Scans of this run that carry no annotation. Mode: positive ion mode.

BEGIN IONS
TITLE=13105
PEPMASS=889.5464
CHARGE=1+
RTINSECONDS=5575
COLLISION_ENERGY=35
611.3669 100
551.4323 44
861.7279 23
610.6068 21
550.4691 7
583.3434 5
609.7630 5
579.3474 3
860.7288 3
857.6014 2
END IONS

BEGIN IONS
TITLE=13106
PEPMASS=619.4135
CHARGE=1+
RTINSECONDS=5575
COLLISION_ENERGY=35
425.3996 100
601.4841 59
410.3641 35
409.2922 29
600.7160 25
411.4313 12
576.6315 11
583.3859 8
288.2455 7
335.3172 6
END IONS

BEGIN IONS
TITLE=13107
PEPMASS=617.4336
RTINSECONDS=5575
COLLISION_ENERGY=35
409.3058 100
423.4044 33
599.4415 15
575.5374 12
465.3688 12
585.5303 6
589.6333 6
600.5252 4
392.2488 3
558.1916 3
END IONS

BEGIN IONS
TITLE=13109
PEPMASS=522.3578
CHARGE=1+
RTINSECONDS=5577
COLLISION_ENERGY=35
504.4160 100
184.0466 31
END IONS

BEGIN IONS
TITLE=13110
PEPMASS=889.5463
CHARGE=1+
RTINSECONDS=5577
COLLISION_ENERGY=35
611.3318 100
551.3560 43
610.5123 20
861.8609 15
550.5937 9
861.2579 6
583.4030 4
579.4029 3
609.3022 2
END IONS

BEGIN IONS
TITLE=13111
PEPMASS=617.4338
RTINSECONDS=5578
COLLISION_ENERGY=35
409.3785 100
423.4831 33
599.3475 17
575.6358 17
465.4111 8
600.3129 7
288.2809 7
585.4810 5
589.5010 3
364.3225 3
END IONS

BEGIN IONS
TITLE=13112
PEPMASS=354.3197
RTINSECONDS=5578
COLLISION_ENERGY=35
313.2816 100
331.1442 50
336.3125 14
295.2841 6
END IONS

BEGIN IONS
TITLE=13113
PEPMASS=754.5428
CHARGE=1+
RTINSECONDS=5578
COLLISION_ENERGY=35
736.2432 100
625.2788 30
679.2841 30
735.3195 27
623.9279 26
478.3690 22
553.7307 21
501.9684 20
606.7203 19
559.2396 18
END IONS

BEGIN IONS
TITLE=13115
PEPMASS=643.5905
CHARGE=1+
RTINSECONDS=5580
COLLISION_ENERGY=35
625.3975 100
620.5231 31
570.7121 27
626.4288 23
628.6237 23
633.7923 19
541.3273 15
612.2892 14
547.1264 13
384.3249 12
END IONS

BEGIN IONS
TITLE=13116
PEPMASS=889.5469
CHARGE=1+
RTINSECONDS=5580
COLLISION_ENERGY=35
611.4610 100
551.3225 49
861.6409 25
610.6069 22
550.2362 6
609.7941 4
579.4743 4
860.6566 3
583.4304 2
END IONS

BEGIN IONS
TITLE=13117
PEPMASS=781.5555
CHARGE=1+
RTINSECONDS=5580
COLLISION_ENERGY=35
763.4052 100
721.2436 31
735.5482 28
719.5854 23
563.4108 21
737.4775 20
600.9929 19
567.2155 18
665.4741 17
453.3868 17
END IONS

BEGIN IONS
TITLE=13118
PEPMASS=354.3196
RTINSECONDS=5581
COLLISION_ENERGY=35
313.3123 100
331.1169 52
336.3573 12
295.2106 7
129.0445 3
END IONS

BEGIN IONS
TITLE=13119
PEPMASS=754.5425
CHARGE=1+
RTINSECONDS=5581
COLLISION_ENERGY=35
736.1465 100
736.7532 65
708.5333 30
695.4375 21
675.3126 20
631.9134 19
520.1981 19
402.3949 18
440.3604 16
687.4517 15
END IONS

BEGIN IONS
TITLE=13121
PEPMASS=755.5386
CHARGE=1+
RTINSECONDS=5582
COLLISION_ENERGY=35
737.4069 100
736.5042 72
695.5510 27
640.2215 19
692.9206 18
497.4715 17
653.3968 16
619.1976 15
361.2553 11
724.6694 11
END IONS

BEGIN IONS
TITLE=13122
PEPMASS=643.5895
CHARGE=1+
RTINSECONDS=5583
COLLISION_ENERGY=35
625.5247 100
599.6520 19
569.5108 19
418.1738 14
192.0788 13
561.0694 12
626.3893 10
277.0120 10
496.3626 10
611.3856 10
END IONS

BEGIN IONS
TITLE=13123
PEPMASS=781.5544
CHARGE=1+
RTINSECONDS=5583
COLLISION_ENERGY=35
763.4732 100
762.6097 55
772.3255 52
721.6821 50
722.5202 41
611.6482 35
617.1323 35
537.0795 34
745.0302 33
758.4886 32
END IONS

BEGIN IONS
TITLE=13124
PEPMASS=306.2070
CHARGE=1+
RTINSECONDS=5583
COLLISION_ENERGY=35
274.2105 100
232.1057 85
203.1688 56
166.0677 32
278.3208 32
288.3177 23
208.1507 23
246.1357 11
179.1163 10
196.0718 10
END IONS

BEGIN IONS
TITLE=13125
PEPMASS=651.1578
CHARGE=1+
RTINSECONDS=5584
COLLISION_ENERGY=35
271.1219 100
519.2149 60
619.4839 11
633.5104 7
565.2668 6
433.1006 5
632.4897 4
561.3411 2
403.0350 2
614.8141 2
END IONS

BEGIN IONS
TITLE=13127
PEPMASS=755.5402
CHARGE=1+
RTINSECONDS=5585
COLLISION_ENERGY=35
737.5203 100
736.7786 71
657.7541 41
588.4524 33
620.3093 32
473.2930 31
499.1215 28
492.4648 25
509.8950 25
474.4359 23
END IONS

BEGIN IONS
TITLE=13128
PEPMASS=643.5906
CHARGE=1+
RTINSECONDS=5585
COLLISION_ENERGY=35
625.2903 100
626.0964 17
586.5868 14
387.0076 12
611.1644 11
607.6456 9
608.2802 8
615.0711 8
546.5104 8
324.3868 7
END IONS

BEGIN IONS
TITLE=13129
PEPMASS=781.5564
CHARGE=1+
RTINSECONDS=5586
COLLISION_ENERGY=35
763.2736 100
556.8033 49
721.4417 25
502.5449 20
740.2973 20
695.6758 19
566.3255 18
505.1685 18
772.5710 17
622.5486 17
END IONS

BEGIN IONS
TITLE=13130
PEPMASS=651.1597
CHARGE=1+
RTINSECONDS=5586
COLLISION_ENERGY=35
271.1577 100
519.2358 51
619.4539 6
475.1795 6
433.3293 5
632.5171 5
633.5258 4
565.1959 3
604.4753 2
END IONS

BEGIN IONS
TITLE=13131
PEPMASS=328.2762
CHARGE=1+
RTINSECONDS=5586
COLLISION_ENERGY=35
310.2569 100
309.3781 75
213.0851 10
282.2772 8
143.0664 7
249.2231 7
250.2419 7
214.1830 7
129.0080 6
291.2599 5
END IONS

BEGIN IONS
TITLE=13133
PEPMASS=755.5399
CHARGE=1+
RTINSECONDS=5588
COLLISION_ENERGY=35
736.4116 100
625.5120 62
665.5760 60
547.4219 54
732.1026 49
737.5272 46
571.7075 41
561.5187 35
719.1876 34
573.3859 31
END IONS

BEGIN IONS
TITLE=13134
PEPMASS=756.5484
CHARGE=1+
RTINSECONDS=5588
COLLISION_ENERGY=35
738.3866 100
737.4929 53
710.1314 48
720.1190 47
497.6895 28
455.2888 27
657.7021 26
566.8378 26
695.9743 24
723.4622 23
END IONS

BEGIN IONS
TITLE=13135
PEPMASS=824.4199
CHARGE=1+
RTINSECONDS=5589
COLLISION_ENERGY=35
806.4800 100
566.4174 46
805.8521 18
762.6649 9
731.4888 7
703.4847 7
628.6186 6
403.4369 6
788.4741 4
749.5173 4
END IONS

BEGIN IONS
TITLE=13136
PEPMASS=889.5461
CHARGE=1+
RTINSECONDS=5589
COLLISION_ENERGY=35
611.3756 100
612.3532 43
551.3154 39
552.4009 19
861.6658 16
862.7524 13
610.5250 10
583.2644 4
579.3322 3
END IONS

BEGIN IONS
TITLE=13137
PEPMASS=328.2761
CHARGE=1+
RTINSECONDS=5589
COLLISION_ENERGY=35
310.2011 100
309.2256 41
249.1771 8
282.3060 8
250.2501 7
227.0969 6
214.1504 5
143.0060 5
213.2322 5
292.3025 4
END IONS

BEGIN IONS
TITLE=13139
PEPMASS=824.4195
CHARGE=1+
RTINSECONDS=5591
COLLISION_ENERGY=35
806.5211 100
566.3111 41
731.4568 10
762.6317 7
703.5914 6
499.4641 5
749.6172 5
530.5565 4
695.4791 4
805.2249 4
END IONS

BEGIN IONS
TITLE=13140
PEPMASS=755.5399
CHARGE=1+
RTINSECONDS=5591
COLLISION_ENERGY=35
738.2844 100
499.3752 28
497.2588 22
664.4526 21
723.7672 21
500.5276 17
739.7695 15
583.8220 15
626.6016 15
657.6493 15
END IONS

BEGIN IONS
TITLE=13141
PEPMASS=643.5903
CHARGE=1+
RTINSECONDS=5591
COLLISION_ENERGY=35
626.4511 100
621.9703 15
595.0675 14
577.4133 13
616.6639 12
450.2985 11
546.5233 11
597.3431 10
584.7800 10
603.0023 10
END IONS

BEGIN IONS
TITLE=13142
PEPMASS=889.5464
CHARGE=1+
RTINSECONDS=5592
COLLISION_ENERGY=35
611.2966 100
551.3791 43
612.3768 41
552.3334 18
862.7474 12
861.6942 11
583.4214 4
579.3239 2
END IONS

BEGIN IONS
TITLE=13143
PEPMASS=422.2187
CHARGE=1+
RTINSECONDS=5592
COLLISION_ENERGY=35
193.1184 100
293.2249 9
404.3686 5
165.0362 4
223.8769 3
403.3615 3
378.4533 3
198.8725 3
163.0793 2
END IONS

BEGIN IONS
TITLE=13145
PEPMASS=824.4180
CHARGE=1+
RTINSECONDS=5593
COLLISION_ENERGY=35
806.4099 100
566.4237 37
731.4592 9
762.4662 7
703.6203 4
491.3002 4
628.5794 4
498.8664 3
445.3538 3
532.4629 2
END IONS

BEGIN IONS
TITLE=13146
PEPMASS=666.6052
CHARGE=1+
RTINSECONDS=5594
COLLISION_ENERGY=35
648.1911 100
649.2189 58
494.1818 33
634.5720 32
630.3937 28
623.3109 27
580.4078 26
441.0972 21
607.1625 21
485.3022 21
END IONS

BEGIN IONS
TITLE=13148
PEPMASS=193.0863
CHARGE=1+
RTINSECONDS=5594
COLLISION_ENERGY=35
164.9877 100
163.0071 52
135.0544 26
106.9656 5
END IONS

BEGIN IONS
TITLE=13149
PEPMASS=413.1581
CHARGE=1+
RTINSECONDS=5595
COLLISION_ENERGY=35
221.0760 100
395.3976 5
END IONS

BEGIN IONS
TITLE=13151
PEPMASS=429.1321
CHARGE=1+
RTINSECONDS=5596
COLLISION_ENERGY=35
237.0312 100
341.0797 16
410.3462 13
411.3475 9
384.1023 4
387.4272 3
371.2548 3
END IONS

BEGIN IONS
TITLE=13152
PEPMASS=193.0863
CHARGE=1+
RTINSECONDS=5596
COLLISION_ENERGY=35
164.9554 100
163.0184 52
135.0850 27
106.9199 5
END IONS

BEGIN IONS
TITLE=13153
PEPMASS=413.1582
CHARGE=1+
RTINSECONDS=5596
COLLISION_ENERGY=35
220.9859 100
395.3353 4
END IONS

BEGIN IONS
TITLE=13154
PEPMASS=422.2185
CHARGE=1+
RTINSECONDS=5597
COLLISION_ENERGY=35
193.0175 100
165.0266 5
293.1927 4
162.9826 4
224.0166 3
403.3587 3
199.0000 3
END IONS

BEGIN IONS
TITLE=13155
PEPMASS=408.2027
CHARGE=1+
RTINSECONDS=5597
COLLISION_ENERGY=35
390.3593 100
389.3183 39
344.3898 36
376.4049 23
295.9758 15
358.6767 13
347.3287 12
331.0775 11
225.0890 10
363.1414 10
END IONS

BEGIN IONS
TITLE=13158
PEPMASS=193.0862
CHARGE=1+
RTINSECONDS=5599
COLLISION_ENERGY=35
164.9786 100
162.9997 53
135.0553 26
107.0208 6
END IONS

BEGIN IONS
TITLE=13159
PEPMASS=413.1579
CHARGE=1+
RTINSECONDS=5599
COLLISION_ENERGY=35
221.0213 100
395.3364 2
END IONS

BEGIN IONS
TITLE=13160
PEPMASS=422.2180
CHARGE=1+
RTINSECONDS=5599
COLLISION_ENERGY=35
192.9780 100
293.1669 4
199.0353 4
165.0457 4
404.1998 3
163.0493 2
END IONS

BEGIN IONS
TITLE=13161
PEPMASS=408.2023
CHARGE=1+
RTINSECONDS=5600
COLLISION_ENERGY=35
390.4491 100
389.3886 44
361.2196 11
323.3267 9
189.0419 9
205.1931 9
348.4107 8
368.1404 8
222.1892 7
224.8841 6
END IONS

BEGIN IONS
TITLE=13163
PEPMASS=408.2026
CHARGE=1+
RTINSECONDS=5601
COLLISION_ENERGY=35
390.4584 100
389.4093 64
344.2440 17
380.3029 15
332.1873 14
379.2223 14
201.2266 13
347.3762 12
371.8453 12
337.1533 11
END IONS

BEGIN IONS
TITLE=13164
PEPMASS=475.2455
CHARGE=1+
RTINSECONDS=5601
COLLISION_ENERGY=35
457.4424 100
456.4582 61
271.1187 41
464.7950 12
420.4467 12
459.3565 11
187.1600 10
377.0991 9
431.5121 8
285.2102 8
END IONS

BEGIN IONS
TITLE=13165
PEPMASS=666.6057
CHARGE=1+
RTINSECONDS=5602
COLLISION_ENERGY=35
620.2863 100
648.1791 85
648.9952 65
644.0522 47
469.3513 36
493.0485 35
643.3715 35
553.5744 33
630.6756 30
631.4346 29
END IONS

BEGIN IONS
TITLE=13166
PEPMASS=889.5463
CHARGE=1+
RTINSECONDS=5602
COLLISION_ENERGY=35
611.3636 100
551.4396 47
861.6562 22
610.4688 21
550.6100 8
583.4219 4
860.7950 3
609.6451 3
579.3021 2
END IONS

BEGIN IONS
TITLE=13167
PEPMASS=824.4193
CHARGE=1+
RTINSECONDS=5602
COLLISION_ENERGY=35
806.4693 100
566.3913 74
807.5051 45
567.3954 21
499.5203 8
788.3439 7
532.5397 7
491.1854 6
731.3387 6
763.4705 5
END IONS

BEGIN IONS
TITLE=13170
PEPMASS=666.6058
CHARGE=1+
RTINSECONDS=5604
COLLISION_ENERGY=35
648.5903 100
494.4626 48
650.3314 28
578.2945 23
413.3369 18
253.1065 17
530.4152 16
491.9054 15
325.4047 15
439.1807 14
END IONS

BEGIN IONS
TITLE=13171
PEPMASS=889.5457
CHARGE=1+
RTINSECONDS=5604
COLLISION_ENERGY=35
611.3426 100
551.3266 39
861.7772 19
610.2912 18
550.4855 6
583.1484 4
860.8917 3
END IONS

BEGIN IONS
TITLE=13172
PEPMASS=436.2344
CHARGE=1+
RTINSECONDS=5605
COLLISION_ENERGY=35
193.1260 100
165.0125 11
418.4643 5
417.2104 5
238.0892 3
END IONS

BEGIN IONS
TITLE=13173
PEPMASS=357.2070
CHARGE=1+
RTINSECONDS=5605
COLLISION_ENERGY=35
132.9954 100
273.1099 94
160.9662 52
176.9700 48
339.2658 37
315.2330 33
217.1572 28
134.9856 22
338.3350 21
107.0151 20
END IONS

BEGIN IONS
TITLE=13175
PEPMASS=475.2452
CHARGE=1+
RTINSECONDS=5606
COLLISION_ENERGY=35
456.4059 100
271.1718 89
457.2491 88
448.2456 30
431.8726 24
297.0804 21
399.2284 16
419.3232 15
459.4189 14
207.8823 12
END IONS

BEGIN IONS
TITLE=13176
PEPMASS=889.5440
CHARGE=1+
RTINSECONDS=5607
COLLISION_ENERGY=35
611.3771 100
551.3527 54
610.5602 26
861.7073 22
550.2969 7
579.4005 4
583.4789 4
860.8226 2
END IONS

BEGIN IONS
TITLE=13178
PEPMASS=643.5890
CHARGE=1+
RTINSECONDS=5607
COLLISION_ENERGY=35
625.5032 100
587.3586 21
608.5734 18
620.6441 17
607.1529 17
568.0644 16
541.2679 15
401.0624 14
570.8605 14
439.7171 13
END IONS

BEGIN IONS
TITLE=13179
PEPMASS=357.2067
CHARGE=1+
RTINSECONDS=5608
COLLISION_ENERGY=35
132.9919 100
273.1025 100
161.0568 59
339.2742 47
177.0226 46
315.3171 42
338.3814 30
135.0258 26
149.0375 26
217.1496 25
END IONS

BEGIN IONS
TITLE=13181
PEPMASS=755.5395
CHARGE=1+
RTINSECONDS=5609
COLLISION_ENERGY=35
737.5093 100
739.0991 66
445.3158 58
723.8202 54
393.1351 51
507.5523 51
497.5285 44
667.3509 43
397.4282 40
565.5482 38
END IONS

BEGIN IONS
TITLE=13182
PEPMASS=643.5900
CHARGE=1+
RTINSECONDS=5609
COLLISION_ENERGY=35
625.5441 100
597.0296 50
607.4741 44
237.0661 41
545.0928 40
606.0464 40
583.4375 33
570.3376 31
356.1516 30
506.1220 30
END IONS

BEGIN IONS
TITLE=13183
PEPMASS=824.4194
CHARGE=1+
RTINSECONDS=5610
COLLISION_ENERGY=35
566.3507 100
806.4575 57
807.5283 28
567.3544 24
491.4116 7
749.4164 6
499.4482 5
731.4227 5
532.5229 4
403.3510 4
END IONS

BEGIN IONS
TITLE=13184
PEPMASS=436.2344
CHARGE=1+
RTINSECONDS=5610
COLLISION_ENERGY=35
193.0881 100
418.3553 7
417.2970 7
164.9616 5
238.0221 3
198.8389 3
135.0399 2
END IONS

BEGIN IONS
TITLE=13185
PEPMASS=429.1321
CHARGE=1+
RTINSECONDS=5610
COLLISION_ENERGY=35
236.9751 100
237.9264 14
412.3954 6
342.2206 5
341.1394 3
400.4442 2
END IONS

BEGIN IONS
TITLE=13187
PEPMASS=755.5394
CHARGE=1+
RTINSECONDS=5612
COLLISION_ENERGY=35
737.5000 100
736.6470 82
472.2642 74
713.1312 67
492.3855 48
385.2614 47
651.4956 39
502.3351 38
704.4037 36
641.3589 32
END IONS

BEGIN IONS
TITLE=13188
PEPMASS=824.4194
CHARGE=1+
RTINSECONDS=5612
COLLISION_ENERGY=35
566.3516 100
806.4374 50
807.5392 23
567.3487 20
499.5032 6
491.3293 5
548.4911 4
388.3317 3
492.5125 3
731.5908 3
END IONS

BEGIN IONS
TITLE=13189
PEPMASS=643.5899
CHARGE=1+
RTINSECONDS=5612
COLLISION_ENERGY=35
625.5886 100
371.0718 27
557.4578 23
455.5540 17
597.2219 17
570.4415 16
423.4969 16
569.2405 16
451.2240 13
389.3476 12
END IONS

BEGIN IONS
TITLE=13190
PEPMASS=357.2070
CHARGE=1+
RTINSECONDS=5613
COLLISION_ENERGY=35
273.2350 100
132.9059 85
161.0086 54
177.0043 47
315.2987 35
339.3782 32
134.9752 31
149.0273 23
104.9436 22
191.1168 21
END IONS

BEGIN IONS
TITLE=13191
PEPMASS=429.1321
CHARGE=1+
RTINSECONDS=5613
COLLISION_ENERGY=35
236.9323 100
238.0464 15
411.2357 11
412.3877 8
341.3024 3
392.8469 2
END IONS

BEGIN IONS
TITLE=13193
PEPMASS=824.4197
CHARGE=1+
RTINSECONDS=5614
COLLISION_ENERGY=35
566.3286 100
806.4757 51
491.3812 8
805.8317 6
703.4815 5
548.3735 4
749.4133 4
499.4335 4
788.5024 3
420.3660 3
END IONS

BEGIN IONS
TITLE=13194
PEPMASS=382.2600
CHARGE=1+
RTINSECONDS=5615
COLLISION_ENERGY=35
363.9456 100
305.2767 28
263.2076 27
341.1540 25
147.8675 19
244.8583 15
195.0291 13
196.8862 13
322.1147 13
198.1497 13
END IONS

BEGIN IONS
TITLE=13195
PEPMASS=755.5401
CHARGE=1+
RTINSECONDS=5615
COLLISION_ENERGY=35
737.3370 100
736.5847 81
679.9963 37
708.9407 23
573.4505 23
373.3145 22
613.1968 20
556.9629 19
656.7108 19
585.9373 16
END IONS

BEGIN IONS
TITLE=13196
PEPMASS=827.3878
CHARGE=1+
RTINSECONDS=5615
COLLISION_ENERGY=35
271.0653 100
695.3010 66
568.3615 32
808.4384 25
567.3907 17
809.5121 10
751.4785 5
677.4039 3
569.4793 3
566.4144 3
END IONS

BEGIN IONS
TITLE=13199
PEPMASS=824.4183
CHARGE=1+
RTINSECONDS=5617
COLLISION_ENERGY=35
566.3454 100
806.4606 55
491.4235 11
731.4897 5
388.3965 5
749.3893 5
548.4299 4
420.4056 3
499.3506 3
514.5646 2
END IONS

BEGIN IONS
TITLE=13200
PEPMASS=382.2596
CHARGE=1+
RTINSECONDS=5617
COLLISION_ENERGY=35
364.2278 100
364.8874 82
363.2944 24
263.3157 18
245.2187 11
359.1363 9
273.7733 9
287.1983 9
214.2480 9
353.7788 6
END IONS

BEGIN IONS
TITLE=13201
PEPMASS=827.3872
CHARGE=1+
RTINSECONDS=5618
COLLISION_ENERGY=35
271.0680 100
695.3079 61
808.4475 22
568.3272 16
567.4441 15
809.3640 5
677.2775 4
403.2696 4
566.3949 4
569.2327 3
END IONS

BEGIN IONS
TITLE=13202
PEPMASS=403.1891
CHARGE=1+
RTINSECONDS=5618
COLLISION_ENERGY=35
385.3231 100
152.8998 72
384.4618 51
151.0271 46
335.1907 38
152.1565 23
237.2737 18
375.3962 16
394.4158 15
373.2250 13
END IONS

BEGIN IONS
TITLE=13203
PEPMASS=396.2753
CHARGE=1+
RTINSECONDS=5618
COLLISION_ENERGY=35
263.2407 100
245.1803 64
364.7549 22
305.0031 20
287.3148 12
227.1600 11
159.0118 10
133.0949 9
346.9416 8
378.2838 8
END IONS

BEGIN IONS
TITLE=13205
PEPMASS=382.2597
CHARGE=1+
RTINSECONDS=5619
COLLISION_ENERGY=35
364.3896 100
263.3303 38
365.2659 24
245.0933 23
319.0324 12
214.1238 9
336.3336 8
267.0865 8
339.9285 7
341.3903 6
END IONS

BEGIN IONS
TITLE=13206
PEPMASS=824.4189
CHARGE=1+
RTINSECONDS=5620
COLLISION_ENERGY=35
566.3455 100
806.4971 50
491.3960 10
805.8221 7
548.3431 6
703.4822 5
388.2443 5
420.4019 5
731.5322 5
749.5392 4
END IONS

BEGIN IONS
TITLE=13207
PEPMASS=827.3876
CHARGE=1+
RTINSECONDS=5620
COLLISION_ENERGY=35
271.0743 100
695.2874 71
808.4805 20
568.3674 13
567.3505 9
677.3802 7
403.1646 4
407.4335 3
566.2938 2
313.2150 2
END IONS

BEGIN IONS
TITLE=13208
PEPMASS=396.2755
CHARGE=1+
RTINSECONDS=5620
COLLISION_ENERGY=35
263.1677 100
245.1843 85
244.1698 26
378.2989 24
287.3226 18
364.7431 18
305.1663 16
347.0688 13
161.0087 12
368.0664 7
END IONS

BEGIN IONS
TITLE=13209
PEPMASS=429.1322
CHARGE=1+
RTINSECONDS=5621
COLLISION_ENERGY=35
237.0250 100
341.1519 36
411.3632 24
410.3374 12
393.1277 6
350.2563 4
383.2765 4
400.3096 3
257.0207 3
412.9408 3
END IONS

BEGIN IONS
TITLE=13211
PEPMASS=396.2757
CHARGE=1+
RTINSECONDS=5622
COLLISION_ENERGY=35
263.2484 100
245.2159 84
287.3312 28
227.2171 24
364.8862 21
347.1233 20
378.4049 17
305.1182 17
146.9107 7
379.2660 7
END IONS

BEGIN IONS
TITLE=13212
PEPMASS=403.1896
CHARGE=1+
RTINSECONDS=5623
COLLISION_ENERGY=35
385.3569 100
384.3540 34
153.0167 32
151.0107 29
133.0146 20
375.2895 18
335.2092 17
135.0081 12
350.9784 10
326.1821 10
END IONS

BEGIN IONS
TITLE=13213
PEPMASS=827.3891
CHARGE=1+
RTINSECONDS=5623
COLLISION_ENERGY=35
271.0621 100
695.3123 66
696.4142 22
272.1127 12
677.3465 5
403.1830 4
389.3868 3
569.3591 3
809.6631 3
678.4167 2
END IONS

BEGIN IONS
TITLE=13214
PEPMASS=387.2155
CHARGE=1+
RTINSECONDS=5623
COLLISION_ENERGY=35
327.2359 100
134.9512 10
369.1514 4
150.9996 3
END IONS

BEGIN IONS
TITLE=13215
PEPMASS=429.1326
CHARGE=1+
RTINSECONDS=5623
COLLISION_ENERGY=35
237.0225 100
341.1406 72
410.3804 47
411.3332 38
383.4048 13
316.0266 9
393.3770 8
331.2885 8
271.2950 6
387.0891 5
END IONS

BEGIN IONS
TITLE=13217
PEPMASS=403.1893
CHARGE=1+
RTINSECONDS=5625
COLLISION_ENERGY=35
385.3349 100
152.9191 84
384.1877 30
375.7303 24
367.0497 20
151.8511 18
345.3626 16
346.3695 15
373.1432 12
389.3136 12
END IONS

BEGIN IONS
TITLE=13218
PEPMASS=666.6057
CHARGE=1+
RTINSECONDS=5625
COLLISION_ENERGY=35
648.5989 100
620.2768 32
462.6677 32
630.0831 28
414.2330 22
517.0285 19
637.7152 19
622.2702 16
579.1841 16
624.9304 16
END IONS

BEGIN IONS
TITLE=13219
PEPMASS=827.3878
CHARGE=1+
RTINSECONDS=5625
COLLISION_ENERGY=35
271.0993 100
695.3263 71
696.3988 24
272.2016 16
312.9922 4
677.2962 3
568.6485 2
379.4059 2
809.4820 2
END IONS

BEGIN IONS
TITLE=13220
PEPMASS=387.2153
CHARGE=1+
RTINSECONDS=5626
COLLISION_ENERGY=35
327.3310 100
326.7187 15
135.0102 14
369.2583 8
150.8570 3
267.0387 3
132.8888 3
355.1741 2
END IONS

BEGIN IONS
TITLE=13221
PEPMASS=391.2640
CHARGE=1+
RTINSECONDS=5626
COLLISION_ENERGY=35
373.2983 100
277.2082 33
275.1546 7
345.4065 3
END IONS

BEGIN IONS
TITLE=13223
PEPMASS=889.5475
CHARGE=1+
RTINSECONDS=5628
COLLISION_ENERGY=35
611.3962 100
551.4643 48
610.5327 23
861.8253 16
550.5871 10
583.3646 6
861.0966 5
609.4179 5
579.4605 4
END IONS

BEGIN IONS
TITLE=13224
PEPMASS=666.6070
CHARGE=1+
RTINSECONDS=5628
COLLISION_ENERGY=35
648.5749 100
620.4434 32
649.4878 28
647.9617 19
570.5897 18
609.5475 17
545.2131 14
639.7277 13
610.5239 13
331.3503 12
END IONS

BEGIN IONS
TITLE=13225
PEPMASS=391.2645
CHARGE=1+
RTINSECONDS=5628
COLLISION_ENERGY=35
373.3175 100
277.2480 27
275.1052 7
345.3526 2
END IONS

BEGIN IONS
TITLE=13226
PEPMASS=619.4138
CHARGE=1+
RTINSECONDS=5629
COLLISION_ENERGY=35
601.3015 100
425.4319 90
583.4162 22
602.4695 8
573.1172 4
598.8580 3
603.2593 3
271.0719 3
533.7144 3
587.5976 3
END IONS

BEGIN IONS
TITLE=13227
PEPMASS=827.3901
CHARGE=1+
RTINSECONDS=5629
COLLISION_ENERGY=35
271.0871 100
695.3256 63
696.3448 19
272.0905 11
677.3271 4
809.4227 4
313.0930 3
371.2964 2
389.3541 2
END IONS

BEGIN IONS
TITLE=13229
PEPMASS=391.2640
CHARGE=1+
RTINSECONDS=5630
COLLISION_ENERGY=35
373.3075 100
277.1857 31
275.2568 6
345.3748 2
END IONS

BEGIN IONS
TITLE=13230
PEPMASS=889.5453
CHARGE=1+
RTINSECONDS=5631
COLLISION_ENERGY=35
611.3629 100
551.3306 54
610.5467 30
861.8052 19
550.2275 8
861.0876 6
583.4380 5
609.3439 3
579.3568 3
END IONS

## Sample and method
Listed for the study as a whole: Petroselinum crispum, blank sample
MS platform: LTQ-FT (Thermo Fisher Scientific)
Sample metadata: tissue: root; organism: Petroselinum crispum; cultivar: Paramount; treatment: cultivation shelf grown
Study: LC-MS analysis of parsley
